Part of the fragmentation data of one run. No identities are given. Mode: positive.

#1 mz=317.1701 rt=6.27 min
+++ (20-100%) | 317.175,229.083,149.060
++ (5-20%) | 315.169,315.103,314.877,305.152,292.956,289.961,284.955,282.083,273.145,269.129,265.955,260.103,259.103,257.157,243.098,231.107,221.042,206.976,198.956,190.951,173.097,150.061,149.028,95.084,90.975

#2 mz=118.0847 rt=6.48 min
+++ (20-100%) | 118.085
++ (5-20%) | 117.955

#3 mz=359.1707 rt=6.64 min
+++ (20-100%) | 359.171
++ (5-20%) | 357.147,354.344,353.191,341.275,338.869,303.239,287.087,278.145,251.941,228.175,228.053,219.051,156.038,149.011,147.027,97.065
+ (0-5%) | 353.162,342.891,337.657,336.885,329.924,317.963,312.063,293.052,237.065,185.059,102.035

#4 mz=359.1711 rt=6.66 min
+++ (20-100%) | 359.172
++ (5-20%) | 353.168,278.143,149.014
+ (0-5%) | 352.902,340.166,339.888,321.034,315.909,295.961,292.941,291.892,265.134,232.992,229.091,228.056,209.019,203.131,185.042,185.011,167.017,165.039,161.048,156.037,143.000,141.029,131.003,79.057

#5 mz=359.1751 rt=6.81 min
+++ (20-100%) | 359.172
++ (5-20%) | 357.258,340.880,338.871,328.685,326.970,323.009,321.657,315.102,299.898,296.895,278.916,269.924,268.915,259.105,248.996,243.061,195.013,182.942,176.895,167.023,134.035,131.002,128.019,124.994,98.976,81.030,77.040

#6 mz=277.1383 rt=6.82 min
+++ (20-100%) | 277.138,156.037
++ (5-20%) | 149.013,131.003
+ (0-5%) | 275.080,253.148,252.966,245.034,241.107,235.030,234.952,229.999,221.144,221.007,217.038,211.980,203.027,191.025,167.021,165.010,144.033,135.116,119.084,99.988,98.976,93.023,84.956,81.071

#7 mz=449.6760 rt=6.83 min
+++ (20-100%) | 449.675,130.051,84.043
++ (5-20%) | 441.158,417.212,412.164,282.109
+ (0-5%) | 445.399,441.658,412.661,407.374,406.100,385.152,352.887,351.201,336.124,321.141,277.145,266.092,252.104,252.090,238.105,226.007,155.088,113.037

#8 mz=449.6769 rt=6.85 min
+++ (20-100%) | 449.676,130.048,84.043
++ (5-20%) | 445.225,441.665,441.165,433.242,418.159,385.158,283.114,282.113,277.138,273.105,252.099,243.045,131.053
+ (0-5%) | 434.160,431.186,419.679,419.154,412.664,412.158,409.156,274.111,197.050,177.029,140.023,130.025

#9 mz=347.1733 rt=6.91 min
+++ (20-100%) | 347.172
++ (5-20%) | 275.150,237.062,228.061,156.036,147.032
+ (0-5%) | 345.201,320.893,313.135,311.065,309.668,302.899,293.054,289.060,261.137,243.063,228.014,219.056,203.031,192.027,191.039,182.030,166.024,149.012,134.942,124.010,118.028,81.029

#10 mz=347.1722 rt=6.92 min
+++ (20-100%) | 347.172
++ (5-20%) | 191.019,156.034,149.012
+ (0-5%) | 345.100,340.832,333.889,331.216,330.778,326.267,311.057,303.939,301.977,301.932,293.064,289.040,275.115,259.209,237.058,228.059,203.024,199.011,177.008,170.997,167.021,147.034,131.010,81.035

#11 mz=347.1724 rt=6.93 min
+++ (20-100%) | 347.174
++ (5-20%) | 345.240,293.054,275.146,237.067,228.058,191.022,156.036
+ (0-5%) | 330.882,326.048,313.181,312.875,302.885,267.024,261.159,249.061,231.096,227.057,200.946,195.047,193.051,183.054,159.121,149.012,147.025,146.997,130.998,81.029

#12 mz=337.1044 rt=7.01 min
+++ (20-100%) | 337.104
++ (5-20%) | 335.258,335.181,317.215,307.878,299.015,277.134,268.878,267.087,260.129,251.936,243.117,226.982,200.062,181.162,171.019,131.086
+ (0-5%) | 315.096,308.905,296.915,278.867,277.910

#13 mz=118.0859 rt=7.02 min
+++ (20-100%) | 118.087
++ (5-20%) | 100.108

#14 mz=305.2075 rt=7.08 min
+++ (20-100%) | 305.209
++ (5-20%) | 303.272,287.015,284.997,282.960,281.074,275.204,274.071,273.070,272.072,270.008,269.914,264.906,259.089,254.980,254.147,245.172,236.897,230.979,228.977,202.087,188.995,152.950,149.013,145.100,144.052

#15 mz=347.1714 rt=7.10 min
+++ (20-100%) | 347.168
++ (5-20%) | 338.152,322.025,318.921,311.062,311.039,291.127,237.040,230.077,228.756,228.062,200.035,191.020,188.994,179.022,177.041,173.017,149.011,131.001,85.094
+ (0-5%) | 322.056,311.254,305.058,275.110,248.913,215.139,215.030,97.102

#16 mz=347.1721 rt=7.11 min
+++ (20-100%) | 347.173
++ (5-20%) | 308.913,293.045,275.143,248.949,228.059,191.019
+ (0-5%) | 345.239,332.207,321.910,320.904,313.099,311.066,278.113,269.017,242.998,219.015,217.043,169.845,168.032,158.926,149.013,147.014,131.000,127.038,125.057,97.026,83.083

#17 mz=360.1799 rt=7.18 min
+++ (20-100%) | 360.177,156.039
++ (5-20%) | 352.333,352.110,329.088,328.105,320.899,312.906,311.909,309.908,302.149,300.671,300.112,297.174,291.110,290.148,259.093,253.076,249.024,246.118,231.055,201.006,171.001,159.028,158.958,137.014,136.931,83.078

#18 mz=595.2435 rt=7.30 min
+++ (20-100%) | 595.243,337.106
++ (5-20%) | 593.292,581.194,561.774,502.399,498.587,496.365,483.118,469.410,399.117,388.240,365.123,357.963,313.202,300.983,291.041,282.980,264.966,254.988,248.950,240.962,230.081,214.981,214.950,198.980,151.151,81.065

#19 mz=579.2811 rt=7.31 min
+++ (20-100%) | 579.286,353.265
++ (5-20%) | 577.330,559.257,539.219,532.728,512.152,464.189,463.726,463.209,459.480,429.975,403.869,386.995,386.284,354.279,349.136,314.272,313.285,289.069,283.730,277.074,248.933,243.089,230.989,212.980,196.120,134.009

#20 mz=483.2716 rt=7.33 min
+++ (20-100%) | 313.276,311.257
++ (5-20%) | 465.256,314.281,312.262,309.309,83.082
+ (0-5%) | 474.732,463.227,461.049,447.252,444.027,438.863,438.100,428.848,408.042,393.249,368.878,335.107,298.888,278.146,268.002,251.065,229.014,173.035,155.177,155.011,98.982

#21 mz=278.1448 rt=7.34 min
+++ (20-100%) | 278.145,156.037
++ (5-20%) | 266.081,261.107,256.946,255.997,254.073,239.936,235.958,234.953,233.030,220.131,217.967,203.020,191.022,188.114,167.018,139.109,138.136,130.999,119.002,118.018,105.072,81.069,79.056
+ (0-5%) | 258.924,251.041,185.029

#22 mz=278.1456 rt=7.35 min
+++ (20-100%) | 278.146,203.024,167.018,156.036,149.010,147.031
++ (5-20%) | 276.109,276.074,266.954,265.280,227.020,221.927,218.038,217.043,206.125,195.014,180.946,165.037,147.119,134.947,130.997,123.116,121.100,120.023,112.988,95.082,84.959,79.052

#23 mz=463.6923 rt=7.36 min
+++ (20-100%) | 463.694,130.049
++ (5-20%) | 461.229,460.224,459.220,456.180,455.181,447.674,426.672,426.183,399.669,387.161,383.148,335.258,252.098,177.029,131.047,130.030,84.042
+ (0-5%) | 447.152,445.190,445.102,429.204,417.174,402.184,383.655,273.100,223.122

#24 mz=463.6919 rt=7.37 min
+++ (20-100%) | 463.694,459.220,130.047,84.043
++ (5-20%) | 460.220,455.187,426.679,426.173,399.172,335.253,296.125,282.114,252.100,177.034,98.984,76.037
+ (0-5%) | 461.220,445.193,432.154,431.191,383.156,273.137,245.106,243.037,156.066,155.076,131.048,85.048

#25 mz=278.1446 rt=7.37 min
+++ (20-100%) | 275.075,273.034,269.917,266.074,249.094,248.893,240.943,238.248,236.945,236.057,230.934,230.080,220.927,213.923,203.017,202.163,198.963,193.048,177.003,173.078,158.928,156.035,151.111,130.999,121.104,119.016,93.069,83.081

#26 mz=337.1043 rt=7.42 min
+++ (20-100%) | 337.106,335.258
++ (5-20%) | 335.201,315.096,310.850,308.139,302.051,294.917,293.081,282.924,277.069,276.893,229.063,211.068,187.975,165.053,159.038,149.132,97.991,95.081,80.056
+ (0-5%) | 335.057,314.220,312.941,310.106,160.853

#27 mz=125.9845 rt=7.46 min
+++ (20-100%) | 84.960
++ (5-20%) | 116.969,102.967,84.929
+ (0-5%) | 85.962

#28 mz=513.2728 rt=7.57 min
+++ (20-100%) | 513.270,335.257
++ (5-20%) | 502.243,494.487,471.344,454.275,406.199,391.997,389.852,385.189,374.165,370.818,367.179,349.163,335.187,321.885,321.089,319.106,257.105,241.108,233.101,229.084,207.013,174.026,131.086,99.044,84.045,81.071

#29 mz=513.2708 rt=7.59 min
+++ (20-100%) | 513.277,385.195,374.160
++ (5-20%) | 511.241,489.883,477.193,475.179,469.053,462.224,447.974,441.916,419.912,411.417,388.014,385.162,381.849,368.875,367.178,365.074,349.160,339.288,335.259,281.077,259.096,255.085,177.006,163.050,148.056

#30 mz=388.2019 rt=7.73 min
+++ (20-100%) | 379.192,346.222,345.213,233.092
++ (5-20%) | 386.700,386.394,379.697,366.028,363.223,339.858,300.874,282.110,211.082,167.141,147.115,120.963
+ (0-5%) | 369.874,364.227,363.194,353.056,344.911,306.153,293.905,281.177,274.915,262.923,259.096,133.099

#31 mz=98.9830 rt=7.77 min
+++ (20-100%) | 98.984
++ (5-20%) | 97.028,88.023
+ (0-5%) | 90.366

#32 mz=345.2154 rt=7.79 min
+++ (20-100%) | 345.212,233.093
++ (5-20%) | 325.137,320.007,316.901,308.892,303.029,291.893,279.235,205.189,192.946,187.040,120.966,81.028
+ (0-5%) | 343.153,332.042,324.060,321.043,305.096,303.847,289.880,286.112,257.003,213.935,164.074,161.130

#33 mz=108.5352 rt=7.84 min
+++ (20-100%) | 105.013,100.943,99.116,98.900,98.008,96.007,95.030,87.004

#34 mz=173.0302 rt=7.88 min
+++ (20-100%) | 152.031,150.014
++ (5-20%) | 170.038,166.980,161.075,161.029,149.919,146.998,134.931,132.005,107.924,84.959
+ (0-5%) | 149.980

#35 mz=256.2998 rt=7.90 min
+++ (20-100%) | 229.048,222.944,217.051,216.927,213.924,205.054,202.093,201.057,195.911,189.056,188.041,182.985,177.054,173.060,84.960
++ (5-20%) | 253.945,245.121,234.919,232.971,231.934,216.132,215.019,203.102,202.055,180.998,169.930,161.060,158.924

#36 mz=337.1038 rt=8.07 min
+++ (20-100%) | 337.104
++ (5-20%) | 334.838,326.914,312.945,308.873,307.899,306.113,296.937,295.082,292.884,291.904,279.029,272.899,232.047,224.864,214.923,178.058,151.076,143.056,137.136,135.116,121.104,99.986,81.071
+ (0-5%) | 313.092,296.873,230.924,175.132

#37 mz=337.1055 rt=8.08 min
+++ (20-100%) | 337.106
++ (5-20%) | 331.918,330.920,315.120,308.881,298.086,295.936,295.145,294.019,293.081,290.059,276.931,268.236,266.953,237.046,232.916,230.082,229.029,218.998,202.037,177.011,176.985,171.121,171.018,163.146,162.911,133.931,98.979

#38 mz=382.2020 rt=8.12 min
+++ (20-100%) | 382.198,303.109,285.103
++ (5-20%) | 378.131,373.194,338.949,338.137,335.267,310.909,289.091,286.105,280.225,271.095,267.085,260.909,258.918,254.069,251.062,249.088,215.030,213.977,213.057,203.059,203.025,201.001,189.042,130.037,95.085

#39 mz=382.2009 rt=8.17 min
+++ (20-100%) | 382.204,285.101
++ (5-20%) | 380.675,379.071,363.236,361.095,357.247,343.214,336.272,329.894,329.028,313.146,312.693,303.113,296.824,293.181,292.909,290.085,267.096,260.943,243.906,241.861,211.128,204.197,182.977,105.070,97.028,79.060

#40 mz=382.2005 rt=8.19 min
+++ (20-100%) | 382.203,335.190,285.101
++ (5-20%) | 357.233,354.351,344.924,329.881,320.908,314.147,313.143,312.939,307.871,303.109,300.870,298.097,289.082,285.157,261.238,257.942,255.089,243.099,215.106,208.993,203.060,192.957,181.061,161.047,81.067

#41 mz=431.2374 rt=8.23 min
+++ (20-100%) | 431.237,429.315
++ (5-20%) | 423.230,422.286,422.230,408.773,400.017,399.867,390.841,389.215,384.237,378.444,369.028,362.005,355.862,351.173,327.888,304.120,297.929,293.057,287.134,285.095,276.921,269.101,261.176,196.947,143.083,135.115

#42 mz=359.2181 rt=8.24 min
+++ (20-100%) | 359.221
++ (5-20%) | 348.892,341.290,340.989,340.886,335.048,303.045,292.917,282.072,259.010,212.904,195.971,183.903,163.050,143.067,132.929,113.092,83.018
+ (0-5%) | 353.856,339.030,336.201,320.849,286.906,272.906,263.060,251.911,184.048,101.073

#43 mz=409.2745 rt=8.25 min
+++ (20-100%) | 409.275,392.366,326.927,221.149,151.075,135.115,119.084
++ (5-20%) | 366.204,359.874,316.231,287.043,281.213,263.079,257.181,242.891,226.158,222.159,213.123,201.163,190.135,173.136,165.090,164.096,152.093,145.100,133.087,121.098,117.075

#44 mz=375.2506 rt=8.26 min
+++ (20-100%) | 375.250
++ (5-20%) | 373.189,373.125,372.741,370.198,357.837,355.178,355.114,354.851,349.063,335.121,333.030,332.899,328.393,315.089,312.764,302.033,290.923,287.169,286.089,277.071,273.850,266.981,238.922,213.063,160.184,120.081,93.052

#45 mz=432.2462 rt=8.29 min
+++ (20-100%) | 432.242,367.175
++ (5-20%) | 430.682,401.217,386.191,385.183,349.166,347.143,335.191,316.962,304.981,293.138,287.118,251.066,229.083,213.089,195.076,91.039
+ (0-5%) | 387.204,383.717,358.885,331.161,268.127,251.103,249.081,226.957,181.129,163.020

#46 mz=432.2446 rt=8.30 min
+++ (20-100%) | 432.243
++ (5-20%) | 385.191,367.175,349.169,335.182,317.184,287.085,269.108,247.084
+ (0-5%) | 430.732,422.229,419.860,415.949,403.680,396.455,386.187,370.387,370.062,350.864,307.155,300.884,287.119,273.113,238.943,229.082,218.051,211.068,171.121

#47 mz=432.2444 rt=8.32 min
+++ (20-100%) | 432.246,367.183,349.169
++ (5-20%) | 385.193,350.170,335.258,317.180,293.131,247.080,173.140,81.070
+ (0-5%) | 399.022,357.057,336.261,335.184,307.154,273.161,269.096,248.176,240.019,229.145,229.084,218.969,160.118,145.049,132.090,91.039,81.035

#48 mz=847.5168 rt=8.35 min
+++ (20-100%) | 847.521
++ (5-20%) | 845.495,335.258
+ (0-5%) | 845.004,844.521,843.492,819.462,685.469,627.452,570.297,569.296,548.402,530.375,519.289,512.850,490.364,447.235,432.258,401.188,349.171,293.125,269.173,253.152,243.079,229.083,203.051,185.045,123.080

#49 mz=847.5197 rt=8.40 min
+++ (20-100%) | 847.520
++ (5-20%) | 845.022,844.491,569.296,229.143
+ (0-5%) | 845.510,843.505,645.436,616.314,591.746,570.293,553.776,533.270,520.302,519.296,512.792,500.113,497.314,489.379,483.171,396.323,351.223,335.193,299.110,269.119,243.083,150.134,125.097

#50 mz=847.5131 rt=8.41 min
+++ (20-100%) | 847.521
++ (5-20%) | 844.508,570.296,569.295,336.256,127.034
+ (0-5%) | 846.002,845.496,845.003,844.477,843.476,808.002,752.018,669.526,657.214,571.291,520.292,519.297,508.417,432.742,408.985,368.246,351.220,335.251,203.053,197.210,187.152,186.043

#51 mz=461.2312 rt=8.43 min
+++ (20-100%) | 461.235,299.114,281.105
++ (5-20%) | 432.410,415.174,406.013,401.962,378.340,367.295,347.280,343.127,337.276,335.187,331.127,322.118,322.065,318.175,317.170,304.074,299.003,264.098,241.077,219.089,207.063,139.097,136.930,97.028,93.069

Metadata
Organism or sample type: Citrus sinensis
Instrument: maXis 4G
Preparation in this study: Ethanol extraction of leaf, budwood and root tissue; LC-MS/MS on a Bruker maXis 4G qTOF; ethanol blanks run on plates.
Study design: Ethanol extracts of sweet orange (Citrus sinensis) trees from Florida orchards were profiled by LC-MS to study citrus greening (HLB). Trees classed as survivors, sick or non-survivors were sampled across groves, rootstocks and scions, in leaf, budwood and root tissue over two years.
Setting: orchard grove
Strain: Valencia scion
Material: Leaf
Genotype: rootstock Swingle
Disease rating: 3.5
Extract: ethanol
Study: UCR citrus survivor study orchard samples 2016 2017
